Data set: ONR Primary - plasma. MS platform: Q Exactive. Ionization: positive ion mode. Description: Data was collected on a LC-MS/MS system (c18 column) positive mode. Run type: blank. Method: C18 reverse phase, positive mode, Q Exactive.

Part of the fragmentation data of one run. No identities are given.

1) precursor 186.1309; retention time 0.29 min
163.1150 100
84.9599 96
121.9663 78
93.0369 60
79.0212 56
186.1299 46
61.0108 41
128.9507 39
105.9630 33
145.9171 33
75.0264 30
163.9404 30
145.1044 29
95.0162 29
55.9349 29
144.9822 26
146.9613 25
77.0056 23

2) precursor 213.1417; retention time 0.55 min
213.1419 100
145.0429 35
129.0479 23
195.1312 21
149.9405 14
131.9299 11
197.1105 9
179.1000 7
172.9562 7
131.0273 7
141.0007 3
147.0222 2
84.9597 2
88.0758 2
196.1334 2
158.0274 2
113.0166 1
90.9033 1

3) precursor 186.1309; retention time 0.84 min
163.1150 100
84.9599 79
61.0109 65
121.9659 59
93.0368 56
79.0212 53
75.0264 45
186.1301 44
55.9349 41
163.9882 35
128.9509 35
163.9400 34
145.1044 31
95.0161 31
145.9171 26
105.9349 26
105.9633 23
144.9825 23

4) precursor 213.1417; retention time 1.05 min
213.1418 100
145.0428 32
129.0479 23
195.1311 20
149.9406 14
131.9298 11
197.1105 9
179.0999 7
172.9562 6
131.0273 6
141.0007 3
147.0223 2
84.9599 2
196.1335 2
90.9033 1
88.0756 1
113.0164 1
158.0269 1

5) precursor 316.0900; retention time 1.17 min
293.0740 100
316.0899 43
275.0634 31
148.9777 19
84.9598 8
294.8904 6
90.1141 6
196.8769 6
224.9768 5
296.8318 5
121.1166 5
219.0541 5
67.0411 5

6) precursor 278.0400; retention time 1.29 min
255.0217 100
237.0102 50
84.9598 50
278.0369 28
195.0191 23
235.1686 13
228.9097 11
237.9084 11
210.8972 10
213.9216 9
243.9294 8
236.1710 8
220.0486 6
148.1158 6
210.0806 6

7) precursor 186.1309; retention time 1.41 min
163.1151 100
93.0367 91
121.9661 66
84.9599 64
61.0109 60
79.0210 56
75.0263 46
55.9349 44
186.1300 40
145.1046 35
144.9818 32
105.9629 32
163.9402 30
128.9507 30
163.9878 28
95.0158 27
181.9507 27
107.0521 26

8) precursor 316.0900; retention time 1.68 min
293.0735 100
316.0911 68
275.0632 25
148.9773 23
208.9805 8
281.8572 7
294.0763 7
222.9974 7

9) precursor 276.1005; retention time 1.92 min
168.9907 100
184.9856 54
253.0845 48
276.1001 42
175.0012 24
192.0068 24
207.1857 23
69.0450 15
208.0022 9
254.0863 6
170.9702 5
267.1006 5
208.1888 5
156.9910 5
183.0064 5
198.0168 4
88.0760 4
229.9282 3

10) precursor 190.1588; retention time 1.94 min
190.1589 100
105.9630 95
149.9526 20
167.9633 11
167.0554 6
167.9771 4
149.0235 4
162.1277 3
146.9894 3
149.9404 3
139.9822 3
149.0448 3
169.0351 2
172.1152 2
166.9436 2
145.1010 2
131.9301 2
69.0450 2

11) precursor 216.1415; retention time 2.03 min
147.0392 100
131.0445 77
216.1407 69
197.1270 50
199.1063 24
133.0237 20
181.0957 18
198.1309 14
146.0435 12
129.0478 9
148.0433 9
151.9374 8
130.0481 7
149.0186 7
132.0484 7
133.9268 6
145.0428 6
200.1106 6

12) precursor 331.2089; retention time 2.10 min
331.2089 100
171.0139 42
239.1129 11
153.0033 11
172.0137 8
155.0190 8
194.0299 5
307.2115 5
223.1181 4
240.1144 4
221.1021 3
308.2133 3
69.0451 3
262.1285 2
137.0084 2
178.0352 2
173.0112 2
246.1344 2

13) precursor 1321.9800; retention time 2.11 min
247.9325 100
321.9293 13
245.9367 11
95.0103 10
394.8705 7
246.9220 7
250.9101 7
489.5943 7
253.8099 7
364.8586 6
68.9949 6
78.9120 5
59.9102 5

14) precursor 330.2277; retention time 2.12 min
171.0139 100
239.1128 31
153.0033 26
155.0190 19
307.2114 15
194.0298 13
223.1181 10
221.1022 9
262.1287 6
172.0139 5
137.0084 5
185.0294 4
246.1341 4
178.0350 4
69.0450 3
289.2007 3
240.1141 3
330.2312 2

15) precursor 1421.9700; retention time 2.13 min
247.9322 100
245.9373 31
250.9118 12
321.9300 11
95.0102 11
248.9165 8
958.5952 8
1402.8931 7
68.9949 7
569.5145 7
368.3776 7
232.9212 6
714.6203 6
130.1051 6
375.1375 6
211.0021 6

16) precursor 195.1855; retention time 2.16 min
113.9636 100
195.1854 88
109.9586 34
131.9741 29
154.9901 23
72.9373 17
153.9483 6
90.9476 4
127.9791 4
171.9589 3
145.9897 2
71.9521 2
138.0660 2
82.0524 1

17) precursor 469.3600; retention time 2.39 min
379.3138 100
451.3533 80
469.3643 43
380.3166 15
452.3551 13
321.3262 8
89.0597 7
69.0450 4
73.0286 3
453.3330 3
95.0850 3
133.0851 2
81.0695 2
57.0700 2
109.1005 2
87.0436 2
71.0854 2
59.0492 2

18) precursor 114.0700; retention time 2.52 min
91.0574 100
73.0470 65
114.0733 35
91.0012 19
91.9995 8
81.9960 8
82.9944 4
105.0730 4
92.0568 3
75.0263 2
93.0366 2
61.0108 2
71.0494 2
74.0466 2
98.0090 2
62.9900 2
79.0211 2
71.0293 1

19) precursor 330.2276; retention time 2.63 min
171.0139 100
153.0034 64
239.1129 48
307.2114 26
155.0190 21
137.0084 18
223.1181 17
221.1024 15
194.0298 9
172.0136 6
262.1288 5
289.2007 5
240.1142 4
178.0350 4
246.1338 4
154.0029 4
308.2137 4
162.0400 3

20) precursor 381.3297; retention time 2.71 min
381.3299 100
145.0428 20
129.0479 18
363.3194 7
340.3577 5
365.2985 4
131.0271 3
347.2881 3
364.3228 1
147.0218 1
127.0323 1
113.0166 1
345.2741 1
111.0371 1
95.0855 1
81.0702 1
69.0451 1
366.3037 1

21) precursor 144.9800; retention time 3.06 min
121.9661 100
103.9555 22
62.9295 21
144.9821 16
131.9617 3
135.9818 2
122.9697 1

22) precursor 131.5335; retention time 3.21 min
88.0043 100
111.0202 54
97.0095 38
89.0020 24
115.9640 21
87.0041 18
112.0178 15
95.0121 11
98.0073 9
110.0201 7
113.9636 6
100.0143 6
78.9990 5
86.0965 5
117.9595 5
77.9989 4
116.9723 4
96.0097 3

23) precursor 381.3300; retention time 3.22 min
381.3295 100
145.0427 22
129.0478 20
363.3190 7
365.2984 4
131.0271 3
347.2879 3
147.0220 1
113.0165 1
95.0854 1
81.0700 1
364.3219 1
83.0856 1
109.1012 1
146.0439 1
97.1013 1
69.0701 1
339.3450 1

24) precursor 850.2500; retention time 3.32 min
355.0699 100
91.0574 70
299.0616 60
285.0094 57
73.0471 50
359.0283 45
223.0642 26
167.0556 25
371.1014 24
225.0431 24
114.0735 19
429.0880 18
149.0453 12
356.0713 12
281.0508 10
373.0821 8
239.0940 7
360.0275 6

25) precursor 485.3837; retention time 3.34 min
485.3846 100
185.0296 99
171.0140 32
167.0190 22
169.0348 16
153.0034 10
444.2538 9
445.2496 8
155.0192 8
443.2505 7
194.0298 5
186.0295 5
183.0503 4
83.0857 4
221.1029 3
97.1012 3
69.0701 3
137.0083 3

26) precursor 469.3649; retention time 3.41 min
379.3141 100
451.3533 79
469.3706 36
380.3168 11
452.3571 11
321.3263 5
89.0598 5
71.0858 5
83.0858 5
95.0855 4
57.0704 4
81.0702 4
133.0858 2
429.1869 2
171.0132 2
109.1012 2
69.0702 2
453.3371 2

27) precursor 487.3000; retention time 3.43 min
487.2993 100
214.0412 19
200.0619 17
445.2498 10
446.2525 6
231.0440 6
221.0810 6
185.0293 5
213.0332 4
150.0102 3
189.0335 3
282.1030 3
179.0703 3
186.0295 3
173.0261 3
267.1165 3
232.0510 3
281.0960 2

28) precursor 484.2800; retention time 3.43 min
443.2512 100
484.2777 32
444.2539 13
185.0295 12
148.9771 7
208.9799 6
222.9958 5
171.0139 4
171.9931 3
224.9749 2
169.0349 2
167.0189 2
172.9692 2
343.1247 2
357.1420 2
158.9534 2
359.1569 1
329.1096 1

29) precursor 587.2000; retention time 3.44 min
487.2994 100
489.3041 81
488.3033 35
587.1987 30
214.0413 24
200.0618 15
490.3063 12
216.0395 10
216.0575 5
202.0599 5
215.0458 4
95.0854 4
471.3041 3
177.1278 3
267.1159 3
551.2363 3
89.0598 2
189.0331 2

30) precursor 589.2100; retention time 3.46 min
489.3144 100
491.3137 62
490.3178 31
589.2109 25
216.0573 20
335.1794 16
218.0552 12
200.0622 9
283.2629 8
492.3161 7
202.0602 5
488.3016 4
487.2978 4
284.2657 3
217.0610 3
317.1534 2
173.0019 2
95.0855 2

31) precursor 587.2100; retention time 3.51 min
489.3151 100
490.3190 14
200.0620 12
587.2144 9
216.0574 7
471.3058 6
351.1739 4
215.0490 4
283.1110 4
213.0696 3
487.3004 3
267.1171 2
233.0601 2
288.9121 2
199.0538 2
284.1186 1
150.0098 1
505.1732 1

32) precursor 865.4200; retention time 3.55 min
489.3146 100
491.3138 79
490.3181 47
200.0622 26
553.2335 17
487.2998 16
202.0594 12
216.0567 12
492.3170 10
218.0557 9
488.3041 6
215.0484 6
571.2539 5
351.1765 4
552.2388 3
551.2374 3
471.2997 3
213.0698 3

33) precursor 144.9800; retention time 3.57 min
121.9661 100
103.9555 27
62.9295 24
144.9821 15
131.9616 4
135.9818 2

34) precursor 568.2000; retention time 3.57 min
383.2769 100
527.1710 23
384.2802 11
447.2146 11
568.1979 8
488.2397 5
528.1723 2
89.0597 1
407.2234 1
448.2177 1

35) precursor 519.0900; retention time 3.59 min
375.0807 100
455.0377 86
478.0535 77
398.0953 23
393.0889 13
144.9820 11
479.0556 8
456.0393 8
469.0516 7
121.9659 7
376.0851 4
102.1276 3
437.0306 3
148.9775 3
171.9921 2
416.1072 2
74.0967 2
255.2322 2

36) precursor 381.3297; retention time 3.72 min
381.3300 100
145.0429 21
129.0479 20
363.3192 7
131.0272 4
365.2984 3
347.2878 2
113.0166 1
147.0224 1
340.3573 1
364.3221 1
359.0256 1
341.2007 1
309.2433 1
69.0450 1
345.2712 1
146.0438 1
77.0056 1

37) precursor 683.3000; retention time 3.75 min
601.2426 100
128.8649 69
523.2895 47
521.2900 41
642.2681 40
283.2634 39
126.8667 28
453.2101 27
353.1169 26
451.2150 24
287.1786 20
602.2460 20
289.1775 19
202.9381 19
522.2914 18
600.2491 16
325.0850 14
564.3170 13

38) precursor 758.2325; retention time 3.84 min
299.0616 100
91.0575 45
167.0556 44
359.0288 31
73.0472 30
239.0951 29
225.0432 24
149.0452 20
355.0699 15
114.0735 15
285.0098 13
281.0509 11
344.9770 11
429.0877 10
415.0370 9
221.0845 9
300.0627 9
190.0711 7

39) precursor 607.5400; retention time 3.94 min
353.1748 100

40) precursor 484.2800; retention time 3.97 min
443.2515 100
484.2781 35
444.2540 14
185.0298 7
148.9773 7
222.9963 4
208.9809 4
224.9762 3
171.0135 2
345.1424 2
171.9926 2
142.9382 2
169.0344 2
167.0186 2
385.1752 2
331.1248 2
329.1090 2
357.1426 1

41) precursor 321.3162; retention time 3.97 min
69.0703 100
83.0857 92
95.0856 85
97.1013 77
81.0700 62
109.1012 52
303.3044 47
111.1170 45
57.0704 43
55.0548 38
67.0546 36
121.1014 31
123.1169 31
135.1169 30
71.0860 30
149.1322 18
93.0697 16
107.0857 14

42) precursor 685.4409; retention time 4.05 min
685.4352 100
173.1319 4
57.0704 4
619.7801 3
95.0854 3
71.0859 3
121.9608 3
170.8873 3
509.4530 3
132.0077 3
95.9654 3
53.9384 2
61.9276 2
50.0507 2
50.9883 2
51.0075 2

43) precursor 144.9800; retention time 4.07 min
121.9662 100
103.9557 27
62.9295 25
144.9822 15
131.9618 4
135.9819 2
122.9698 1
80.9396 1

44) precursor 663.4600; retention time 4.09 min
495.2661 100
439.2035 64
551.3286 46
383.1412 44
327.0780 31
57.0704 30
607.3935 18
496.2696 15
440.2058 9
552.3315 7
384.1449 5
608.3973 4
147.1172 1
251.0465 1
328.0821 1
95.0857 1

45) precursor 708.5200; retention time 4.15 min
495.2660 100
439.2037 59
551.3290 47
607.3932 44
383.1407 40
496.2683 26
663.4531 26
57.0704 25
327.0774 16
552.3317 12
608.3934 11
664.4600 9
492.4033 9
440.2042 5
284.2658 4
59.0495 4
283.2647 3
471.1412 2

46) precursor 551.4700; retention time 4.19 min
551.4645 100
298.3461 2
57.0703 1
256.7905 1

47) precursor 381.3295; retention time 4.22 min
381.3297 100
145.0428 24
129.0478 21
363.3191 7
131.0271 4
365.2981 4
347.2878 2
147.0219 1
113.0166 1
340.3571 1
364.3221 1
345.2731 1
146.0432 1
127.0319 1
69.0451 1
359.0247 1
77.0055 1
366.3032 1

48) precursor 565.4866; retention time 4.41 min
565.4805 100
360.7076 1
310.3119 1
165.0948 1
125.8537 1
361.1072 1
143.9196 1
297.7567 1
342.0059 1

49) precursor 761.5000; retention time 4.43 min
57.0703 100
488.7732 69
372.4234 68
681.9363 67
128.0868 66
120.1303 63
376.9842 62

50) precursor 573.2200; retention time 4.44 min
473.3204 100
475.3192 63
573.2188 34
474.3235 32
200.0621 31
202.0601 15
476.3217 8
211.0454 4
531.2876 4
267.1169 4
532.2878 3
201.0658 3
173.0265 3
199.0559 2
210.0494 2
150.0103 2
268.1236 1
513.2734 1

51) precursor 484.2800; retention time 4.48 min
443.2512 100
484.2778 35
444.2536 12
148.9772 8
208.9802 6
222.9954 4
224.9746 3
329.1102 2
171.9926 2
357.1425 2
331.1261 2
345.1415 2
185.0288 2
172.9687 2

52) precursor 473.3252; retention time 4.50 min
473.3202 100
200.0620 48
150.0102 6
267.1162 5
173.0262 4
199.0544 3
268.1246 3
149.0019 3
241.0885 3
335.1809 2
201.0657 2
213.0695 1
172.0177 1
69.0701 1
454.3567 1

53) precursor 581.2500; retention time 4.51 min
473.3203 100
200.0621 28
474.3236 16
581.2485 11
537.2570 6
267.1169 3
150.0100 2
173.0257 2
268.1253 2
199.0559 2
335.1797 2
201.0659 1
241.0888 1
149.0021 1

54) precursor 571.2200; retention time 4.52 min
473.3202 100
200.0621 34
571.2186 19
474.3237 15
209.0481 12
267.1172 4
150.0101 3
210.0483 3
268.1243 3
173.0261 2
293.1412 2
199.0543 2
149.0022 2
335.1785 1
241.0892 1
201.0654 1

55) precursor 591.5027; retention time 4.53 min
591.4962 100
509.1669 1
81.0699 1
99.1375 1
279.2525 1
242.8195 1

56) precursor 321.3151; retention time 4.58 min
321.3183 100
83.0857 49
69.0702 48
97.1012 47
95.0856 42
81.0701 38
109.1012 32
303.3049 24
111.1168 22
57.0704 21
55.0548 20
67.0546 19
135.1169 17
71.0859 14
123.1168 14
121.1010 14
149.1325 10
85.1012 7

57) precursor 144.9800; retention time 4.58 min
121.9662 100
103.9556 26
62.9295 25
144.9822 16
131.9617 4
135.9818 2
122.9698 1

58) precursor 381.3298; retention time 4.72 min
381.3297 100
145.0428 24
129.0478 22
363.3192 7
365.2984 4
131.0271 4
347.2875 3
147.0220 1
113.0165 1
340.3583 1
364.3226 1
345.2727 1
69.0450 1
146.0436 1
95.0161 1

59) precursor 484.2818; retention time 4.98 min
443.2515 100
484.2777 38
444.2538 15
148.9770 7
208.9803 5
222.9961 5
224.9759 2
171.9940 2
345.1423 2
343.1273 2
357.1418 2
371.1578 2
158.9538 2
331.1268 2
130.9674 1
359.1586 1

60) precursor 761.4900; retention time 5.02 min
761.4807 100
57.0704 7
272.9932 6
209.0791 6
83.0856 6
69.0699 6
85.1015 5
71.0857 5
332.3995 5
355.7045 5

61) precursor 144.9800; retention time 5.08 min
121.9661 100
103.9556 28
62.9294 24
144.9821 16
131.9616 3
135.9818 2
80.9394 1
122.9696 1

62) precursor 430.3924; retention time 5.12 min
311.2940 100
430.3899 24
312.2973 13
90.9767 11
158.9642 6
226.9511 4
57.0704 3
71.0854 2
69.0699 2
171.0134 2
83.0853 1
95.0848 1

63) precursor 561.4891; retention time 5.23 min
561.4849 100
195.9509 1
265.8414 1

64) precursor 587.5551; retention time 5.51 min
587.5496 100
283.2628 15
288.9129 3
255.2318 2
304.9070 1
311.2932 1
89.0601 1
297.2795 1
546.2004 1
505.1716 1
269.2479 1
95.0851 1
403.3464 1

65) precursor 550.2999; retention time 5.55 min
298.3449 100
90.9765 85
105.1156 39

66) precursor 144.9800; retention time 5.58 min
121.9661 100
103.9556 28
62.9295 23
144.9821 15
131.9617 4
135.9819 2

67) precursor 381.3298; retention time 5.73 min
381.3296 100
145.0427 24
129.0478 22
363.3190 8
365.2981 4
131.0271 4
347.2875 3
113.0165 1
147.0219 1
364.3213 1
127.0320 1
345.2721 1
146.0446 1
77.0055 1
111.0369 1
69.0450 1

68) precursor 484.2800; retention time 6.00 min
443.2513 100
484.2782 31
444.2542 13
148.9772 7
208.9806 4
222.9963 3
224.9748 3
343.1257 2
371.1563 2
345.1415 2
172.9680 2
359.1567 2
171.9918 2
331.1259 2
317.1091 1
329.1072 1

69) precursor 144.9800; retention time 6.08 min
121.9661 100
103.9556 27
62.9295 23
144.9821 13
131.9617 3
135.9818 2
122.9697 1

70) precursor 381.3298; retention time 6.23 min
381.3297 100
145.0428 21
129.0479 19
363.3191 7
365.2983 4
131.0271 4
347.2876 3
147.0222 1
113.0167 1
364.3214 1
345.2730 1
69.0451 1
95.0157 1
146.0444 1

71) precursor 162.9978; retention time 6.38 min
121.9579 100
139.9822 22
80.9315 19
139.9685 13
100.0243 12
140.9724 9
113.9637 7
140.0298 6
116.9661 6
80.9451 5
82.0139 4
123.0403 4
98.9419 4
118.0348 3
154.9900 3
122.9617 2
131.9741 2
103.9474 1

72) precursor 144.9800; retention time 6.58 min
121.9661 100
103.9556 23
62.9295 21
144.9821 11
122.0192 4
131.9617 3
135.9818 2
122.9698 1

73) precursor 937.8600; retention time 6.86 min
229.0018 100
214.9858 44
247.0122 21
213.0065 13
232.9966 10
197.0121 9
252.0164 7
198.9895 7
789.3991 7
566.7924 6
429.7744 6
82.1040 5
63.9505 5

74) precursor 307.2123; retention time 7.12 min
171.0139 100
239.1132 31
84.9599 13
153.0036 11
307.2126 11
155.0193 9
283.8356 8
221.1022 7
147.9477 7
242.9509 6
283.8649 6
108.8760 6
253.7207 6
240.7252 6
209.8894 6
125.1316 5
